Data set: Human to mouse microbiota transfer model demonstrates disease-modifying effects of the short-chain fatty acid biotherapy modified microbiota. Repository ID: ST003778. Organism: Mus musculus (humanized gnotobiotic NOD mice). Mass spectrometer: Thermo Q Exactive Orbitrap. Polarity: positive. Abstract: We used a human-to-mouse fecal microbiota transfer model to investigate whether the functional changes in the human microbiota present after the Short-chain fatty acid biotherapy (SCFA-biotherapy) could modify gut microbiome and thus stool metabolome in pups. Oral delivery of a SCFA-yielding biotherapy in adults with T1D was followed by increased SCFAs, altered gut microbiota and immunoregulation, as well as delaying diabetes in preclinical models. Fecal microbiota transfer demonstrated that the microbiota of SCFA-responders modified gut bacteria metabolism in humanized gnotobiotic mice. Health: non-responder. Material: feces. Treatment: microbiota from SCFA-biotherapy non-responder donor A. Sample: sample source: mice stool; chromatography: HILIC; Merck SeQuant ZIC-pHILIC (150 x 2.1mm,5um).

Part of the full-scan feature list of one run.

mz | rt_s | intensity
680.475 | 192 | 7.0e6
569.478 | 193 | 6.7e6
490.426 | 193 | 5.7e6
429.373 | 197 | 8.4e6
445.368 | 200 | 6.0e6
736.590 | 203 | 5.3e6
420.313 | 205 | 1.6e7
734.575 | 205 | 7.5e6
372.311 | 206 | 1.1e8
355.285 | 206 | 4.6e7
263.237 | 206 | 1.3e7
337.274 | 206 | 9.4e6
374.328 | 206 | 9.1e6
353.269 | 209 | 3.4e7
282.280 | 209 | 2.6e7
314.269 | 209 | 1.6e7
299.259 | 209 | 1.1e7
356.288 | 209 | 9.6e6
283.264 | 209 | 8.8e6
312.254 | 209 | 6.7e6
377.267 | 209 | 6.4e6
370.296 | 210 | 2.5e7
316.285 | 210 | 1.1e7
281.249 | 210 | 8.6e6
318.301 | 210 | 7.9e6
295.227 | 211 | 4.3e7
277.217 | 211 | 2.4e7
388.306 | 211 | 7.7e6
488.276 | 212 | 2.6e7
393.286 | 212 | 1.2e7
351.253 | 212 | 1.1e7
597.329 | 212 | 5.6e6
279.232 | 212 | 6.1e7
432.239 | 212 | 6.7e6
324.290 | 212 | 5.8e6
293.212 | 213 | 8.4e6
330.265 | 214 | 1.6e7
545.335 | 216 | 5.9e6
297.243 | 219 | 7.4e7
315.253 | 220 | 8.8e7
332.280 | 221 | 2.0e7
313.238 | 222 | 7.8e6
236.113 | 222 | 5.8e6
490.292 | 222 | 3.8e7
280.264 | 223 | 6.1e6
304.249 | 224 | 5.9e6
207.160 | 237 | 7.4e7
224.186 | 237 | 3.8e7
585.292 | 237 | 6.9e6
524.372 | 243 | 7.6e6
520.336 | 244 | 5.7e6
348.275 | 245 | 9.7e6
454.294 | 246 | 2.1e7
533.296 | 246 | 6.6e6
333.264 | 247 | 6.4e6
497.345 | 247 | 5.7e6
522.356 | 247 | 5.5e6
496.341 | 250 | 2.0e7
440.278 | 250 | 2.9e7
445.234 | 250 | 1.1e7
441.373 | 251 | 1.4e7
415.224 | 252 | 5.5e6
482.329 | 253 | 6.2e6
597.366 | 255 | 1.7e7
279.172 | 256 | 5.8e6
595.350 | 257 | 1.8e7
598.369 | 259 | 6.3e6
245.186 | 269 | 1.2e7
428.265 | 276 | 6.1e6
231.171 | 278 | 7.7e6
401.208 | 278 | 7.3e6
945.506 | 278 | 5.6e6
452.313 | 280 | 8.1e6
362.254 | 281 | 1.1e7
460.292 | 281 | 9.0e6
436.270 | 281 | 5.7e6
468.308 | 282 | 1.4e7
549.293 | 283 | 8.9e6
556.299 | 283 | 6.1e6
373.315 | 290 | 9.3e6
441.373 | 290 | 9.3e6
445.234 | 294 | 5.4e6
426.322 | 298 | 4.1e7
245.186 | 298 | 1.2e7
362.254 | 299 | 1.0e7
460.291 | 299 | 6.2e6
468.308 | 300 | 8.1e6
549.294 | 300 | 8.0e6
639.324 | 300 | 6.5e6
309.207 | 300 | 5.9e6
556.299 | 301 | 9.5e6
541.267 | 301 | 6.9e6
231.171 | 302 | 1.3e7
297.145 | 303 | 1.8e7
351.155 | 303 | 6.8e6
373.233 | 304 | 1.1e7
349.152 | 311 | 1.7e7
306.149 | 314 | 1.7e7
238.071 | 317 | 7.4e6
380.134 | 317 | 6.2e6
100.076 | 322 | 4.1e7
457.368 | 325 | 5.7e6
441.373 | 326 | 1.6e7
253.180 | 330 | 6.2e6
100.076 | 337 | 5.4e7
211.133 | 342 | 6.7e6
114.092 | 344 | 6.5e6
271.061 | 346 | 2.4e7
212.095 | 347 | 1.2e7
127.039 | 347 | 8.5e6
288.108 | 347 | 4.5e7
272.085 | 348 | 2.5e7
253.071 | 348 | 7.1e6
203.139 | 351 | 6.9e6
401.208 | 357 | 7.0e6
272.113 | 362 | 6.9e6
312.108 | 363 | 5.5e6
227.103 | 372 | 6.6e6
255.066 | 375 | 5.5e6
219.087 | 377 | 1.1e7
271.082 | 378 | 1.8e8
101.079 | 381 | 8.5e6
100.076 | 385 | 1.4e8
293.063 | 411 | 2.9e7
100.076 | 418 | 1.3e8
199.145 | 418 | 6.4e6
123.055 | 441 | 9.1e6
271.061 | 447 | 1.4e7
340.762 | 450 | 8.2e6
426.322 | 451 | 1.7e7
297.145 | 452 | 9.8e6
340.260 | 453 | 2.3e7
453.344 | 455 | 1.4e8
679.512 | 455 | 7.2e7
227.176 | 455 | 3.6e7
470.371 | 455 | 2.7e7
496.340 | 455 | 9.6e6
475.326 | 455 | 9.5e6
696.539 | 455 | 9.3e6
387.250 | 455 | 5.4e6
401.208 | 456 | 7.9e6
271.082 | 457 | 2.5e8
288.108 | 457 | 6.5e7
417.203 | 457 | 3.0e7
440.278 | 457 | 2.3e7
382.150 | 457 | 1.8e7
342.155 | 457 | 1.7e7
127.039 | 457 | 1.2e7
312.108 | 457 | 1.2e7
454.295 | 457 | 1.1e7
236.092 | 457 | 1.0e7
312.144 | 457 | 9.7e6
380.134 | 457 | 8.4e6
326.159 | 457 | 8.2e6
352.138 | 457 | 7.9e6
253.071 | 457 | 6.3e6
219.087 | 457 | 6.1e6
160.097 | 458 | 2.0e8
303.134 | 458 | 3.2e7
344.280 | 458 | 3.2e7
123.056 | 458 | 2.5e7
142.087 | 458 | 1.9e7
324.143 | 458 | 9.7e6
260.129 | 458 | 9.1e6
468.307 | 458 | 7.8e6
297.181 | 458 | 7.4e6
281.150 | 458 | 7.1e6
294.097 | 458 | 6.5e6
310.128 | 458 | 5.8e6
326.269 | 458 | 5.3e6
309.087 | 459 | 1.0e7
541.267 | 459 | 6.0e6
349.152 | 460 | 1.4e7
306.149 | 460 | 8.6e6
246.170 | 460 | 5.4e6
273.098 | 461 | 3.5e7
203.140 | 461 | 2.3e7
248.092 | 461 | 5.7e6
212.104 | 462 | 1.7e7
334.165 | 462 | 9.8e6
233.150 | 462 | 7.2e6
253.180 | 462 | 7.1e6
211.134 | 462 | 7.1e6
225.124 | 462 | 6.8e6
218.093 | 463 | 7.1e6
222.088 | 465 | 2.1e7
506.279 | 465 | 8.2e6
116.071 | 465 | 2.9e7
180.066 | 465 | 1.9e7
190.108 | 465 | 1.2e7
98.060 | 465 | 9.2e6
244.118 | 467 | 9.0e6
200.092 | 467 | 7.6e6
229.155 | 467 | 6.2e6
258.109 | 470 | 2.5e7
224.103 | 470 | 1.8e7
206.093 | 471 | 6.0e6
294.133 | 472 | 6.8e6
288.144 | 472 | 6.5e6
170.093 | 473 | 7.2e6
313.139 | 473 | 6.6e6
236.103 | 473 | 5.9e6
450.161 | 474 | 9.0e7
151.062 | 474 | 6.4e6
351.168 | 474 | 5.4e6
241.071 | 475 | 2.0e7
124.040 | 475 | 1.6e7
455.117 | 475 | 1.8e7
240.124 | 475 | 1.3e7
451.164 | 476 | 1.8e7
253.119 | 476 | 1.3e7
293.064 | 478 | 6.2e6
230.103 | 479 | 7.5e7
224.059 | 479 | 6.0e6
243.134 | 483 | 2.8e7
206.082 | 483 | 9.7e6
192.066 | 484 | 2.1e8
146.060 | 484 | 7.3e7
214.048 | 484 | 1.6e7
325.139 | 484 | 8.3e6
174.055 | 485 | 1.9e7
170.082 | 485 | 1.4e7
213.124 | 485 | 8.8e6
186.124 | 487 | 5.4e7
615.404 | 488 | 1.4e7
189.124 | 488 | 1.0e7
219.134 | 488 | 9.4e6
239.139 | 489 | 5.6e6
248.092 | 492 | 1.1e7
227.103 | 493 | 2.9e7
250.108 | 493 | 1.9e7
186.077 | 493 | 1.7e7
204.087 | 493 | 1.1e7
256.130 | 493 | 7.0e6
226.071 | 493 | 5.3e6
113.071 | 494 | 6.5e6
224.092 | 494 | 6.1e6
254.103 | 495 | 1.7e7
178.090 | 497 | 2.6e7
252.110 | 497 | 1.3e7
176.092 | 497 | 7.4e6
128.082 | 502 | 6.5e6
219.087 | 504 | 1.3e7
218.103 | 504 | 8.9e6
158.082 | 505 | 2.0e7
215.103 | 505 | 1.1e7
336.156 | 506 | 8.6e6
283.142 | 507 | 6.9e6
252.087 | 509 | 7.4e6
194.082 | 512 | 7.8e6
243.087 | 512 | 6.0e6
270.097 | 513 | 3.3e7
238.072 | 513 | 1.6e7
256.082 | 513 | 5.5e6
234.099 | 514 | 3.9e7
248.113 | 514 | 2.2e7
192.089 | 514 | 1.2e7
251.103 | 514 | 5.7e6
319.129 | 515 | 1.8e7
116.071 | 516 | 5.0e7
375.192 | 516 | 8.5e6
264.134 | 516 | 7.1e6
190.050 | 518 | 8.0e6
214.119 | 519 | 5.4e6
230.103 | 520 | 6.3e7
98.060 | 522 | 1.6e7
204.124 | 522 | 7.0e6
158.093 | 523 | 1.7e7
268.104 | 524 | 1.4e7
256.118 | 524 | 1.1e7
220.118 | 524 | 6.9e6
144.066 | 524 | 5.3e6
141.066 | 525 | 6.9e6
160.134 | 526 | 7.0e6
229.119 | 527 | 2.6e7
172.097 | 527 | 1.4e7
242.114 | 527 | 7.4e6
238.108 | 528 | 8.7e6
126.055 | 528 | 6.1e6
236.092 | 529 | 9.1e6
167.046 | 532 | 5.8e6
222.116 | 533 | 3.6e7
280.129 | 533 | 6.0e6
272.113 | 534 | 2.4e7
285.157 | 534 | 1.1e7
306.145 | 535 | 6.9e6
257.113 | 536 | 1.7e7
197.104 | 537 | 2.0e7
190.108 | 537 | 9.8e6
208.097 | 537 | 5.7e6
227.140 | 540 | 5.4e6
269.113 | 542 | 2.5e7
130.159 | 543 | 5.8e6
384.177 | 543 | 8.3e6
269.125 | 543 | 7.6e6
231.134 | 543 | 5.8e6
230.150 | 546 | 6.8e6
264.098 | 547 | 4.8e7
246.088 | 547 | 1.2e7
258.145 | 550 | 1.5e7
265.102 | 550 | 6.3e6
226.129 | 550 | 5.4e6
180.102 | 552 | 1.9e8
231.085 | 552 | 1.3e7
296.113 | 552 | 6.6e6
214.108 | 553 | 1.3e7
171.077 | 553 | 1.0e7
236.078 | 554 | 5.5e6
150.113 | 554 | 9.2e6
373.234 | 555 | 6.1e6
238.119 | 559 | 2.2e7
271.129 | 559 | 1.3e7
137.046 | 560 | 2.6e7
268.118 | 560 | 1.5e7
136.062 | 560 | 1.1e7
208.064 | 560 | 6.1e6
176.092 | 560 | 6.1e6
240.098 | 561 | 1.3e7
326.123 | 562 | 7.7e6
291.108 | 562 | 5.9e6
242.103 | 564 | 1.3e7
295.128 | 565 | 6.4e6
156.066 | 565 | 5.5e6
273.145 | 566 | 2.4e7
146.082 | 567 | 1.4e7
146.118 | 569 | 2.1e7
342.155 | 569 | 9.9e6
215.103 | 570 | 1.3e7
450.161 | 570 | 1.1e7
258.109 | 571 | 2.6e7
216.135 | 571 | 8.3e6
325.151 | 571 | 8.2e6
166.073 | 574 | 2.5e7
281.150 | 574 | 9.7e6
114.066 | 574 | 6.7e6
314.122 | 575 | 6.7e6
206.103 | 577 | 2.0e7
292.140 | 577 | 5.6e6
141.066 | 578 | 2.2e7
256.082 | 579 | 2.3e7
144.102 | 580 | 3.5e7
200.104 | 581 | 1.4e7
258.134 | 583 | 7.4e6
174.077 | 584 | 1.5e7
270.134 | 584 | 5.4e6
271.141 | 585 | 9.1e7
190.108 | 586 | 1.2e7
174.113 | 588 | 9.8e6
260.067 | 588 | 5.9e6
143.082 | 588 | 5.5e6
280.140 | 591 | 1.4e7
226.108 | 594 | 1.1e7
158.093 | 594 | 6.0e6
166.087 | 594 | 1.9e8
120.081 | 594 | 5.3e7
176.114 | 596 | 1.5e7
186.088 | 596 | 1.5e7
286.129 | 596 | 1.2e7
287.124 | 597 | 1.6e7
233.150 | 597 | 7.9e6
277.117 | 598 | 6.9e6
255.134 | 600 | 5.8e7
237.124 | 600 | 2.4e7
217.119 | 600 | 8.4e6
267.134 | 601 | 4.0e7
294.155 | 601 | 1.2e7
450.161 | 601 | 8.4e6
245.113 | 601 | 6.0e6
209.012 | 602 | 5.6e6
226.039 | 603 | 6.9e6
200.092 | 604 | 2.4e7
184.097 | 606 | 1.3e7
334.093 | 606 | 7.9e6
224.115 | 607 | 5.8e6
281.111 | 607 | 5.6e6
259.129 | 608 | 2.4e7
137.046 | 611 | 2.1e7
296.134 | 611 | 1.3e7
112.051 | 614 | 4.4e7
228.098 | 614 | 1.9e7
230.114 | 614 | 1.6e7
194.082 | 614 | 7.0e6
198.088 | 615 | 2.2e7
275.197 | 616 | 2.4e7
196.097 | 617 | 1.3e7
296.150 | 618 | 1.1e7
223.072 | 618 | 7.6e6
174.022 | 622 | 3.2e7
244.118 | 622 | 1.0e7
272.113 | 623 | 2.4e7
255.146 | 623 | 7.8e6
299.124 | 624 | 1.6e7
160.074 | 626 | 1.2e7
140.071 | 627 | 2.3e7
285.108 | 631 | 7.5e6
398.204 | 631 | 6.1e6
132.102 | 632 | 1.3e8
315.167 | 632 | 2.8e7
139.119 | 632 | 2.2e7
86.096 | 632 | 7.9e6
